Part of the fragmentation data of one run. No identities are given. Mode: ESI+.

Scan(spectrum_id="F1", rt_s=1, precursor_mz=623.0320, mz=np.array([331.9536, 351.9609, 353.9548, 393.9693, 413.9780, 415.9720, 455.9858, 457.9829, 475.9925, 477.9894, 540.0055, 541.0094, 558.0165, 623.0316]), intensity=np.array([78, 55, 49, 203, 139, 141, 179, 55, 223, 346, 975, 110, 310, 999]))

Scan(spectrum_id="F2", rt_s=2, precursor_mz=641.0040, mz=np.array([455.9810, 538.0051, 540.0103, 551.0086, 602.0239, 603.0468, 622.0330, 641.0131]), intensity=np.array([103, 74, 91, 75, 999, 95, 84, 177]))

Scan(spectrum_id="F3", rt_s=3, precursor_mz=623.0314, mz=np.array([289.9431, 331.9536, 351.9590, 393.9708, 413.9771, 415.9730, 455.9870, 475.9940, 477.9893, 478.9880, 540.0061, 541.0072, 558.0168, 623.0316]), intensity=np.array([59, 96, 76, 171, 117, 111, 152, 195, 316, 48, 939, 106, 287, 999]))

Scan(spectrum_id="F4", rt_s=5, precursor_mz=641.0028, mz=np.array([393.9862, 582.0192, 602.0214, 603.0181]), intensity=np.array([84, 113, 999, 166]))

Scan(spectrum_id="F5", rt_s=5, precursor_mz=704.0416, mz=np.array([233.1148, 602.0185, 603.0251, 622.0245, 644.0129, 645.0114]), intensity=np.array([47, 171, 61, 57, 999, 145]))

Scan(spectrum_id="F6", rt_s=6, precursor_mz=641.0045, mz=np.array([310.9321, 338.0051, 477.9868, 518.0019, 539.9952, 582.0179, 602.0232, 603.0313]), intensity=np.array([72, 94, 92, 70, 87, 103, 999, 108]))

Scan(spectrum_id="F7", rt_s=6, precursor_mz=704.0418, mz=np.array([582.0157, 602.0250, 603.0294, 644.0134, 644.1492, 685.9738]), intensity=np.array([117, 123, 43, 999, 55, 91]))

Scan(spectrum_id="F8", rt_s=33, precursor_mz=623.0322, mz=np.array([331.9538, 351.9605, 393.9702, 413.9760, 415.9743, 455.9870, 457.9829, 475.9923, 477.9895, 540.0053, 541.0084, 558.0164, 559.0219, 623.0304]), intensity=np.array([98, 78, 159, 108, 105, 178, 64, 198, 345, 908, 108, 325, 47, 999]))

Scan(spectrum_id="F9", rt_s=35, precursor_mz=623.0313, mz=np.array([289.9441, 331.9528, 351.9602, 393.9702, 413.9773, 415.9730, 455.9866, 457.9826, 475.9937, 477.9895, 540.0054, 541.0089, 558.0165, 623.0311]), intensity=np.array([43, 98, 56, 178, 105, 110, 159, 41, 166, 331, 843, 109, 279, 999]))

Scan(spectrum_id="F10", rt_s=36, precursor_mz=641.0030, mz=np.array([501.9874, 540.0046, 602.0291, 603.0245]), intensity=np.array([88, 118, 999, 112]))

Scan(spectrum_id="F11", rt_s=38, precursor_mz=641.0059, mz=np.array([157.0590, 388.7591, 468.0511, 602.0223, 603.0409, 631.0001, 641.0089]), intensity=np.array([83, 74, 70, 999, 150, 69, 147]))

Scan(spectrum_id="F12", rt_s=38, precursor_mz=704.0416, mz=np.array([602.0242, 644.0144, 645.0114, 645.9940]), intensity=np.array([140, 999, 158, 41]))

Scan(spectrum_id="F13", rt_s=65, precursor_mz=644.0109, mz=np.array([518.0007, 519.9961, 582.0170, 602.0269, 603.0306, 639.9679, 644.0110]), intensity=np.array([70, 58, 101, 439, 126, 96, 999]))

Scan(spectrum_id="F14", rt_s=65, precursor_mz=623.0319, mz=np.array([289.9447, 331.9534, 351.9598, 393.9710, 413.9761, 415.9729, 455.9873, 457.9835, 475.9937, 477.9892, 540.0066, 541.0080, 558.0178, 623.0324]), intensity=np.array([61, 128, 84, 228, 130, 128, 177, 60, 232, 375, 973, 117, 344, 999]))

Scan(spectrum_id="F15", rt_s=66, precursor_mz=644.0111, mz=np.array([307.9271, 393.9687, 602.0231, 603.0245, 637.9761, 641.4874, 644.0124]), intensity=np.array([58, 49, 482, 108, 66, 55, 999]))

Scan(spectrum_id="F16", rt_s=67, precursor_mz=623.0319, mz=np.array([289.9415, 331.9532, 351.9592, 393.9707, 413.9748, 415.9725, 455.9884, 457.9839, 475.9943, 477.9892, 540.0062, 541.0092, 558.0164, 623.0319]), intensity=np.array([61, 104, 74, 188, 118, 143, 164, 53, 204, 381, 977, 89, 320, 999]))

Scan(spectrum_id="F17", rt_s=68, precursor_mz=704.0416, mz=np.array([578.1348, 602.0248, 622.0260, 644.0109, 645.0128, 677.9941, 685.9794]), intensity=np.array([49, 179, 54, 999, 78, 45, 59]))

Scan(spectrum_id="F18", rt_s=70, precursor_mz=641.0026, mz=np.array([352.0315, 435.9901, 476.9867, 582.0123, 602.0184, 603.0308]), intensity=np.array([159, 128, 134, 136, 999, 161]))

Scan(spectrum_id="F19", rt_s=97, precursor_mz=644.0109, mz=np.array([470.8318, 476.0081, 563.0060, 602.0298, 603.0150, 617.9684, 644.0131]), intensity=np.array([53, 57, 77, 383, 59, 87, 999]))

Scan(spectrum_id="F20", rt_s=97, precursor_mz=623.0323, mz=np.array([289.9443, 331.9558, 351.9600, 393.9713, 413.9777, 415.9748, 455.9871, 457.9839, 475.9941, 477.9901, 540.0067, 541.0076, 558.0175, 623.0322]), intensity=np.array([67, 98, 65, 218, 143, 147, 192, 55, 223, 349, 966, 117, 300, 999]))

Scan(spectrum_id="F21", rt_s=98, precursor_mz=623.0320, mz=np.array([289.9440, 331.9554, 351.9607, 393.9703, 413.9770, 415.9732, 455.9879, 457.9836, 475.9953, 477.9898, 540.0065, 541.0095, 558.0181, 623.0325]), intensity=np.array([51, 105, 78, 198, 126, 111, 183, 54, 199, 321, 999, 120, 296, 943]))

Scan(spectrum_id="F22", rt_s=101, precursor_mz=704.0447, mz=np.array([135.0086, 454.7939, 602.0179, 622.0340, 644.0131, 645.0013, 685.9860]), intensity=np.array([58, 49, 181, 88, 999, 129, 113]))

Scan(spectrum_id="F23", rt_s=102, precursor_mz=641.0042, mz=np.array([539.9988, 558.0443, 602.0204, 603.0222]), intensity=np.array([181, 98, 999, 278]))

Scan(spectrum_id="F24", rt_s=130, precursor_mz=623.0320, mz=np.array([289.9420, 331.9526, 351.9561, 393.9702, 413.9760, 415.9736, 455.9869, 457.9823, 475.9936, 477.9898, 540.0062, 541.0099, 558.0162, 623.0317]), intensity=np.array([58, 84, 71, 186, 116, 126, 187, 45, 181, 319, 900, 103, 275, 999]))

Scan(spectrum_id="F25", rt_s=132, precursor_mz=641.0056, mz=np.array([127.0830, 316.9426, 517.9963, 572.0690, 602.0204, 603.0289, 641.0080]), intensity=np.array([87, 92, 177, 100, 999, 125, 286]))

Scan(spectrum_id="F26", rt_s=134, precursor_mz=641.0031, mz=np.array([491.7404, 522.0005, 582.0263, 602.0218, 603.0101]), intensity=np.array([146, 211, 219, 999, 142]))

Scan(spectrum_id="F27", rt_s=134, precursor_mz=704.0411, mz=np.array([582.0118, 602.0270, 622.0275, 644.0074, 645.0085, 685.9651]), intensity=np.array([44, 260, 53, 999, 110, 56]))

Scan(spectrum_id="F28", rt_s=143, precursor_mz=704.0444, mz=np.array([319.9794, 582.0182, 602.0336, 644.0124, 645.0052]), intensity=np.array([45, 55, 172, 999, 158]))

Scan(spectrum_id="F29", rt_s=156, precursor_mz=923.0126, mz=np.array([301.0722, 302.0736, 923.0137]), intensity=np.array([999, 166, 279]))

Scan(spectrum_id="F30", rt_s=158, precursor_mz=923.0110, mz=np.array([301.0728, 302.0752, 303.0714, 923.0169]), intensity=np.array([999, 167, 57, 157]))

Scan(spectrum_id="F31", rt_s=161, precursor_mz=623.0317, mz=np.array([289.9443, 331.9530, 351.9592, 393.9717, 413.9780, 415.9738, 455.9878, 457.9837, 475.9947, 477.9906, 540.0071, 541.0081, 558.0175, 623.0327]), intensity=np.array([54, 79, 72, 163, 122, 107, 181, 57, 188, 374, 909, 106, 249, 999]))

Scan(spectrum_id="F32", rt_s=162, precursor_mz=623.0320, mz=np.array([289.9438, 331.9521, 351.9591, 393.9708, 413.9765, 415.9726, 455.9868, 457.9824, 475.9923, 477.9892, 540.0063, 541.0123, 558.0171, 623.0321]), intensity=np.array([53, 103, 77, 191, 113, 126, 169, 67, 179, 336, 919, 91, 269, 999]))

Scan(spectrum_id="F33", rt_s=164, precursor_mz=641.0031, mz=np.array([310.9955, 424.1732, 455.9852, 517.9990, 539.9983, 602.0210, 603.0240, 641.0004]), intensity=np.array([78, 67, 71, 103, 129, 999, 109, 125]))

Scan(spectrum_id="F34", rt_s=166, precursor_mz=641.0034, mz=np.array([278.1522, 426.7347, 478.0113, 543.0521, 561.9890, 582.0229, 602.0214, 603.0152, 617.9764, 622.0454]), intensity=np.array([45, 52, 45, 45, 53, 94, 999, 101, 46, 60]))

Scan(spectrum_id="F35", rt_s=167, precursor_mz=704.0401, mz=np.array([398.0188, 518.0085, 582.0154, 602.0215, 622.0297, 644.0131, 645.0075]), intensity=np.array([43, 52, 48, 87, 40, 999, 193]))

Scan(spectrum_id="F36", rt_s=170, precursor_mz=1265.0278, mz=np.array([175.0298, 598.9664, 622.0248, 644.0114, 645.0115, 646.0158]), intensity=np.array([53, 53, 71, 999, 213, 110]))

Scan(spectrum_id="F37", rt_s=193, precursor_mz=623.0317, mz=np.array([289.9427, 331.9534, 351.9598, 393.9715, 413.9775, 415.9722, 455.9878, 457.9837, 475.9944, 477.9896, 540.0063, 541.0081, 558.0172, 623.0316]), intensity=np.array([51, 89, 74, 169, 112, 127, 165, 46, 198, 338, 908, 117, 288, 999]))

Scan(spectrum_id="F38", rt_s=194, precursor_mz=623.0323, mz=np.array([289.9434, 331.9532, 351.9626, 393.9706, 413.9770, 415.9742, 455.9861, 457.9801, 475.9950, 477.9899, 540.0062, 541.0070, 558.0175, 623.0321]), intensity=np.array([44, 97, 64, 208, 129, 119, 151, 55, 200, 348, 953, 127, 308, 999]))

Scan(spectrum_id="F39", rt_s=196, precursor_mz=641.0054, mz=np.array([446.9934, 455.9841, 582.0162, 602.0251, 603.0270, 640.9973]), intensity=np.array([73, 86, 111, 999, 124, 109]))

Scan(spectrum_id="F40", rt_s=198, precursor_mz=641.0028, mz=np.array([307.1359, 499.9863, 518.0131, 582.0099, 582.1987, 602.0203, 603.0135, 640.9988]), intensity=np.array([81, 81, 112, 116, 96, 999, 98, 227]))

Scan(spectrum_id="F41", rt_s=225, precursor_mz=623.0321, mz=np.array([289.9440, 331.9537, 351.9599, 393.9708, 413.9788, 415.9720, 455.9874, 457.9839, 475.9929, 477.9900, 540.0061, 541.0106, 558.0164, 623.0323]), intensity=np.array([57, 129, 82, 194, 135, 131, 178, 58, 207, 381, 988, 106, 322, 999]))

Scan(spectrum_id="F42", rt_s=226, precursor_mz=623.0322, mz=np.array([289.9427, 331.9540, 351.9604, 393.9701, 413.9773, 415.9719, 455.9875, 457.9849, 475.9933, 477.9893, 540.0057, 541.0090, 558.0165, 623.0321]), intensity=np.array([55, 106, 78, 160, 128, 123, 174, 61, 192, 339, 899, 92, 284, 999]))

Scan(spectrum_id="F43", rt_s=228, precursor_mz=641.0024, mz=np.array([141.0706, 561.8209, 582.0225, 602.0228, 603.0286, 622.0258]), intensity=np.array([58, 70, 93, 999, 60, 100]))

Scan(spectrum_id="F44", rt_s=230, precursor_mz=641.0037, mz=np.array([319.2398, 358.0146, 521.2546, 524.2409, 590.2939, 602.0244, 603.0356, 641.0098]), intensity=np.array([93, 90, 92, 135, 97, 999, 160, 207]))

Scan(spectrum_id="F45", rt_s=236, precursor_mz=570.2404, mz=np.array([148.0034, 154.0853, 184.0767, 217.9862, 253.9988, 491.3340, 492.3434, 532.1863, 534.2325, 535.2999, 550.1263, 552.2295, 558.2391, 570.2405]), intensity=np.array([90, 59, 107, 56, 54, 117, 64, 58, 66, 103, 60, 124, 76, 999]))

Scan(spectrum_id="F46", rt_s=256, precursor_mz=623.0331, mz=np.array([289.9435, 331.9535, 351.9595, 393.9702, 413.9767, 415.9728, 455.9865, 457.9838, 475.9919, 477.9893, 540.0057, 541.0095, 558.0151, 623.0312]), intensity=np.array([55, 103, 76, 224, 131, 134, 190, 76, 238, 374, 981, 122, 300, 999]))

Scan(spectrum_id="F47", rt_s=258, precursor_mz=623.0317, mz=np.array([289.9440, 331.9538, 351.9606, 393.9712, 413.9768, 415.9732, 455.9887, 457.9838, 475.9934, 477.9904, 540.0065, 541.0099, 558.0161, 623.0321]), intensity=np.array([74, 111, 69, 214, 144, 136, 166, 61, 227, 364, 976, 116, 329, 999]))

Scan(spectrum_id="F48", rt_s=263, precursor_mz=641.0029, mz=np.array([298.1148, 300.9950, 502.2679, 538.0139, 554.2445, 582.0251, 602.0218, 603.0217]), intensity=np.array([101, 86, 97, 87, 147, 109, 999, 253]))

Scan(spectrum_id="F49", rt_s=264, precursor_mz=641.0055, mz=np.array([193.0977, 315.1493, 332.9361, 417.1678, 454.2565, 456.1548, 540.0179, 562.0145, 582.0103, 602.0222, 604.0219, 640.9996]), intensity=np.array([116, 129, 114, 108, 106, 106, 140, 132, 118, 999, 125, 129]))

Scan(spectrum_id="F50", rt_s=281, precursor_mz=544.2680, mz=np.array([105.0699, 133.0811, 159.1158, 197.1350, 250.1073, 389.1052, 502.2299, 504.2643, 527.2888, 544.2709]), intensity=np.array([37, 37, 49, 35, 31, 36, 56, 32, 38, 999]))

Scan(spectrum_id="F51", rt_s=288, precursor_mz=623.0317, mz=np.array([289.9442, 331.9540, 351.9601, 393.9717, 413.9771, 415.9721, 455.9876, 457.9829, 475.9940, 477.9895, 540.0062, 541.0099, 558.0167, 623.0342]), intensity=np.array([75, 114, 79, 219, 143, 146, 211, 61, 207, 375, 999, 103, 320, 944]))

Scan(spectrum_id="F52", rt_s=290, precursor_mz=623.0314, mz=np.array([289.9430, 331.9533, 351.9600, 393.9710, 413.9754, 415.9734, 455.9874, 457.9845, 475.9933, 477.9893, 540.0068, 541.0083, 558.0170, 623.0327]), intensity=np.array([56, 108, 80, 194, 136, 134, 186, 65, 221, 383, 999, 105, 311, 930]))

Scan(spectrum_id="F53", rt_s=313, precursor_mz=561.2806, mz=np.array([142.9384, 145.1014, 204.0854, 215.1806, 237.0455, 415.0016, 418.3165, 506.3255, 526.2994, 528.2940, 542.2715, 561.2859]), intensity=np.array([545, 73, 82, 55, 55, 58, 54, 65, 77, 97, 67, 999]))

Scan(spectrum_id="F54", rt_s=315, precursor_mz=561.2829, mz=np.array([142.9391, 144.9312, 145.1043, 148.0026, 163.1548, 201.1659, 216.1845, 441.3395, 461.3136, 506.3318, 528.3099, 529.3069, 546.3218, 561.2825]), intensity=np.array([760, 51, 42, 247, 59, 64, 48, 39, 59, 55, 465, 40, 40, 999]))

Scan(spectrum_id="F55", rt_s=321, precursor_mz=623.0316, mz=np.array([289.9427, 331.9542, 351.9613, 393.9700, 413.9743, 415.9709, 455.9884, 457.9822, 475.9951, 477.9887, 540.0063, 541.0087, 558.0157, 623.0316]), intensity=np.array([61, 107, 86, 195, 118, 139, 171, 56, 181, 328, 970, 102, 320, 999]))

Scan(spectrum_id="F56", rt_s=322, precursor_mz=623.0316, mz=np.array([289.9424, 331.9535, 351.9587, 393.9712, 413.9783, 415.9717, 455.9872, 457.9816, 475.9939, 477.9891, 540.0065, 541.0099, 558.0157, 623.0312]), intensity=np.array([58, 92, 78, 194, 115, 118, 165, 47, 183, 327, 934, 107, 281, 999]))

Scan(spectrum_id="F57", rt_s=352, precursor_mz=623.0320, mz=np.array([289.9415, 331.9537, 351.9594, 393.9704, 413.9764, 415.9724, 455.9865, 457.9854, 475.9934, 477.9894, 540.0065, 541.0080, 558.0168, 623.0314]), intensity=np.array([72, 101, 92, 185, 152, 134, 181, 70, 226, 351, 999, 114, 348, 986]))

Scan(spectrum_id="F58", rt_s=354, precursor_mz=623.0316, mz=np.array([289.9421, 331.9531, 351.9587, 393.9697, 413.9755, 415.9704, 455.9872, 457.9823, 475.9933, 477.9890, 540.0056, 541.0071, 558.0161, 623.0323]), intensity=np.array([73, 114, 84, 211, 180, 144, 199, 70, 249, 382, 999, 117, 308, 972]))

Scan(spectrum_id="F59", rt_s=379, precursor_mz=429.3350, mz=np.array([133.1041, 145.1002, 146.1038, 173.1286, 187.1483, 201.1650, 213.1640, 241.1955, 255.2077, 257.1906, 324.3263, 325.3293, 326.3352, 393.3161]), intensity=np.array([63, 62, 43, 47, 229, 87, 69, 44, 51, 64, 999, 350, 59, 74]))

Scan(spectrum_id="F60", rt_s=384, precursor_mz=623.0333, mz=np.array([289.9446, 331.9536, 351.9598, 393.9712, 413.9768, 415.9720, 455.9875, 457.9818, 475.9930, 477.9911, 540.0063, 541.0109, 558.0165, 623.0317]), intensity=np.array([71, 101, 69, 237, 129, 140, 228, 68, 219, 357, 999, 110, 311, 991]))

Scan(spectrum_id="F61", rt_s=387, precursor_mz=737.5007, mz=np.array([119.0970, 168.9644, 177.1158, 184.0752, 355.0615, 406.8900, 530.2731, 569.3521, 656.9930, 735.4787, 737.5002]), intensity=np.array([13, 12, 19, 50, 14, 13, 12, 14, 12, 12, 999]))

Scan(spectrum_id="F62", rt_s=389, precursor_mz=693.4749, mz=np.array([103.0336, 104.1072, 151.9754, 177.1120, 184.0747, 185.0808, 189.1651, 224.9758, 260.0906, 377.9996, 693.4736]), intensity=np.array([62, 80, 50, 63, 999, 170, 49, 51, 47, 62, 935]))

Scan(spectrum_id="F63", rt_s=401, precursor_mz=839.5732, mz=np.array([184.0757, 207.0538, 431.0366, 671.4305, 839.5714]), intensity=np.array([130, 50, 61, 53, 999]))

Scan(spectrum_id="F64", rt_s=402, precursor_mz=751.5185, mz=np.array([134.0843, 184.0710, 200.9568, 253.0680, 309.1773, 334.0009, 704.0533, 751.5176]), intensity=np.array([9, 71, 8, 8, 8, 8, 11, 999]))

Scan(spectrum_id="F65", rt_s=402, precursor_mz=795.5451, mz=np.array([133.0873, 177.1117, 184.0747, 393.3064, 422.1779, 456.0042, 602.0218, 729.9517, 774.8312, 795.5430]), intensity=np.array([65, 30, 36, 15, 15, 16, 20, 18, 15, 999]))

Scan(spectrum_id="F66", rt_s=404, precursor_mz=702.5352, mz=np.array([95.0160, 133.0856, 134.0880, 177.1127, 178.1151, 184.0757, 221.1363, 283.1754, 309.1888, 371.2325, 503.3086, 504.3084, 644.0102, 702.5422]), intensity=np.array([56, 999, 70, 344, 135, 384, 133, 88, 49, 51, 333, 82, 181, 74]))

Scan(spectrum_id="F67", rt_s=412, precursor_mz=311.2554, mz=np.array([214.8732, 218.8617, 303.1785, 304.1957, 311.2563]), intensity=np.array([50, 53, 95, 52, 999]))

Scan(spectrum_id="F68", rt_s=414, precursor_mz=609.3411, mz=np.array([133.9785, 184.0762, 368.3867, 485.2513, 607.3347, 609.3409]), intensity=np.array([40, 52, 49, 63, 41, 999]))

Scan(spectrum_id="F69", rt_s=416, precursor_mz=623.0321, mz=np.array([289.9424, 331.9546, 351.9613, 393.9717, 413.9764, 415.9739, 455.9888, 457.9843, 475.9946, 477.9902, 540.0069, 541.0109, 558.0181, 623.0327]), intensity=np.array([71, 99, 91, 194, 136, 134, 184, 56, 231, 364, 989, 122, 295, 999]))

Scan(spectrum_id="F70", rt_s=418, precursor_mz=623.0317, mz=np.array([289.9444, 291.9386, 331.9523, 351.9598, 393.9716, 413.9752, 415.9731, 455.9875, 475.9941, 477.9899, 540.0069, 541.0111, 558.0173, 623.0320]), intensity=np.array([66, 54, 87, 81, 207, 150, 137, 207, 235, 392, 999, 106, 343, 920]))

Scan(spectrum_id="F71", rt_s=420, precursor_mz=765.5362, mz=np.array([184.0745, 185.0799, 212.8588, 217.0807, 328.2310, 511.0711, 623.0640, 765.5355]), intensity=np.array([99, 30, 15, 15, 17, 15, 15, 999]))

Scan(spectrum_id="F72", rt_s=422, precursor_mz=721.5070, mz=np.array([184.0719, 335.2488, 389.2620, 463.3338, 481.4067, 535.3914, 541.1321, 644.4348, 660.4064, 708.9033, 718.4647, 721.5085]), intensity=np.array([49, 16, 17, 12, 11, 23, 11, 12, 16, 12, 13, 999]))

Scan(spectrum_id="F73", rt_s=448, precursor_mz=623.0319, mz=np.array([289.9441, 331.9552, 351.9600, 393.9715, 413.9751, 415.9727, 455.9872, 457.9827, 475.9936, 477.9903, 540.0068, 541.0088, 558.0179, 623.0330]), intensity=np.array([74, 115, 68, 188, 154, 128, 181, 56, 212, 371, 964, 105, 309, 999]))

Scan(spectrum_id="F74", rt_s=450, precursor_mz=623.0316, mz=np.array([289.9407, 331.9538, 351.9606, 373.9620, 393.9707, 413.9778, 415.9727, 455.9878, 475.9933, 477.9904, 540.0070, 541.0102, 558.0172, 623.0320]), intensity=np.array([67, 127, 71, 57, 227, 143, 150, 209, 216, 334, 999, 111, 313, 960]))

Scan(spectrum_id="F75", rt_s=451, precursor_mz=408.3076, mz=np.array([109.0469, 122.0586, 136.0762, 164.1040, 178.1198, 184.0719, 192.1371, 206.1523, 221.1699, 248.1678, 250.1792, 251.1842, 264.2669, 266.1730]), intensity=np.array([78, 96, 92, 159, 276, 252, 113, 108, 102, 111, 999, 103, 108, 332]))

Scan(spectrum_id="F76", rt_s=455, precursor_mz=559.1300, mz=np.array([223.0659, 224.0622, 225.0494, 244.0614, 285.0055, 287.0104, 289.0082, 301.0615, 355.0691, 356.0763, 357.0707, 358.0608, 557.4100, 559.1338]), intensity=np.array([140, 83, 194, 63, 85, 150, 86, 198, 67, 73, 74, 62, 110, 999]))

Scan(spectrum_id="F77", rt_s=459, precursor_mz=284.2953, mz=np.array([103.0954, 160.0807, 172.1665, 214.2133, 284.2931]), intensity=np.array([44, 45, 101, 45, 999]))

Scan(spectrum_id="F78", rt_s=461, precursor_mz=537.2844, mz=np.array([282.2795, 283.2824, 311.2917, 435.2133, 437.2668, 449.2335, 451.2430, 463.2375, 507.2635, 508.2370, 509.2825, 510.3014, 535.2671, 537.2839]), intensity=np.array([240, 81, 71, 107, 69, 86, 48, 44, 43, 43, 123, 77, 94, 999]))

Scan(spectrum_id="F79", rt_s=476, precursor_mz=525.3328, mz=np.array([184.8889, 240.2673, 265.2458, 288.9434, 522.6036, 523.6000, 525.3347]), intensity=np.array([52, 36, 35, 33, 79, 105, 999]))

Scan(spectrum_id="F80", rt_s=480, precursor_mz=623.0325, mz=np.array([289.9416, 331.9539, 351.9588, 393.9701, 413.9766, 415.9702, 455.9857, 457.9838, 475.9937, 477.9893, 540.0060, 541.0087, 558.0161, 623.0312]), intensity=np.array([79, 100, 94, 234, 132, 142, 215, 96, 241, 397, 999, 115, 357, 928]))

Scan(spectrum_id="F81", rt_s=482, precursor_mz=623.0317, mz=np.array([289.9427, 331.9530, 351.9606, 393.9716, 413.9762, 415.9709, 455.9887, 457.9857, 475.9921, 477.9900, 540.0057, 541.0072, 558.0172, 623.0328]), intensity=np.array([60, 121, 86, 242, 133, 153, 191, 57, 216, 394, 971, 113, 345, 999]))

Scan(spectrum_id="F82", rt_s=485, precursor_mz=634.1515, mz=np.array([167.0541, 223.0627, 233.1688, 239.0211, 286.0256, 287.0103, 299.0774, 301.0629, 301.1949, 302.0504, 357.0802, 358.0742, 632.4961, 634.1469]), intensity=np.array([110, 123, 103, 108, 120, 168, 152, 133, 152, 107, 130, 108, 104, 999]))

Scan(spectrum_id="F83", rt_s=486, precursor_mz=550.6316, mz=np.array([177.1011, 298.3451, 377.2751, 413.2655, 494.0191, 548.3831, 550.6272]), intensity=np.array([50, 86, 50, 64, 47, 50, 999]))

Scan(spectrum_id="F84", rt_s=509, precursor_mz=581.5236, mz=np.array([129.1032, 130.0853, 147.1132, 280.2622, 294.2775, 295.2824, 308.2943, 322.3139, 343.2908, 357.3153, 358.3230, 371.3268, 372.3306, 441.3183]), intensity=np.array([339, 498, 416, 267, 478, 86, 486, 90, 170, 431, 122, 999, 262, 99]))

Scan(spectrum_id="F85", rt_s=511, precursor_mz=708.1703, mz=np.array([167.0532, 184.0788, 224.0640, 225.0407, 226.0346, 299.0685, 300.0706, 301.0562, 302.0542, 356.0710, 357.0649, 358.0621, 361.0350, 708.1699]), intensity=np.array([64, 108, 83, 132, 83, 73, 73, 94, 97, 103, 133, 64, 133, 999]))

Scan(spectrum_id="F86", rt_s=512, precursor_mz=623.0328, mz=np.array([289.9439, 331.9539, 351.9603, 393.9698, 413.9760, 415.9738, 455.9884, 457.9847, 475.9917, 477.9882, 540.0062, 541.0093, 558.0158, 623.0313]), intensity=np.array([76, 101, 89, 236, 126, 121, 197, 60, 194, 371, 983, 113, 319, 999]))

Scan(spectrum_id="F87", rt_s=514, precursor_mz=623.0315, mz=np.array([289.9436, 331.9552, 351.9623, 393.9703, 413.9769, 415.9722, 455.9870, 457.9827, 475.9951, 477.9892, 540.0060, 541.0096, 558.0175, 623.0320]), intensity=np.array([78, 133, 90, 232, 156, 134, 183, 70, 227, 376, 999, 104, 344, 920]))

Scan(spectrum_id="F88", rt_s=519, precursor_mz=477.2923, mz=np.array([140.9636, 147.1177, 253.0419, 254.0596, 271.0484, 309.1067, 310.1060, 365.1669, 366.1831]), intensity=np.array([41, 127, 999, 62, 53, 406, 69, 236, 61]))

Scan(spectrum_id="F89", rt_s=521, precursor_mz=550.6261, mz=np.array([95.0861, 253.1403, 282.2800, 283.2793, 296.2576, 297.2659, 298.3456, 301.0836, 315.2828, 377.1890, 494.0045, 548.4237, 550.6298]), intensity=np.array([45, 37, 213, 57, 205, 56, 43, 43, 39, 47, 95, 91, 999]))

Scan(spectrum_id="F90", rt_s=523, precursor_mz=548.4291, mz=np.array([98.0707, 158.1243, 320.2173, 334.2355, 362.2881, 376.1780, 391.9821, 402.2191, 455.9841, 491.4150, 494.0025, 545.3898, 548.4344]), intensity=np.array([68, 69, 64, 222, 62, 68, 63, 64, 68, 66, 161, 63, 999]))

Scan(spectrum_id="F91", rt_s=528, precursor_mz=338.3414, mz=np.array([97.1017, 109.1019, 111.0824, 111.1170, 114.0917, 123.0833, 142.1256, 149.1327, 171.0658, 242.2441, 303.2951, 308.9028, 321.3174, 338.3449]), intensity=np.array([599, 774, 490, 524, 899, 420, 430, 999, 440, 714, 524, 425, 575, 719]))

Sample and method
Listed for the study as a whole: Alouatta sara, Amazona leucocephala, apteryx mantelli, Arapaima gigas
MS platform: maXis
Extract: methanol (100%)
Order: apterygiformes
Material: feces
Method: positive ESI, C18, maXis qTOF
Dataset: BileAcid - AnimalExtracts 88 positive
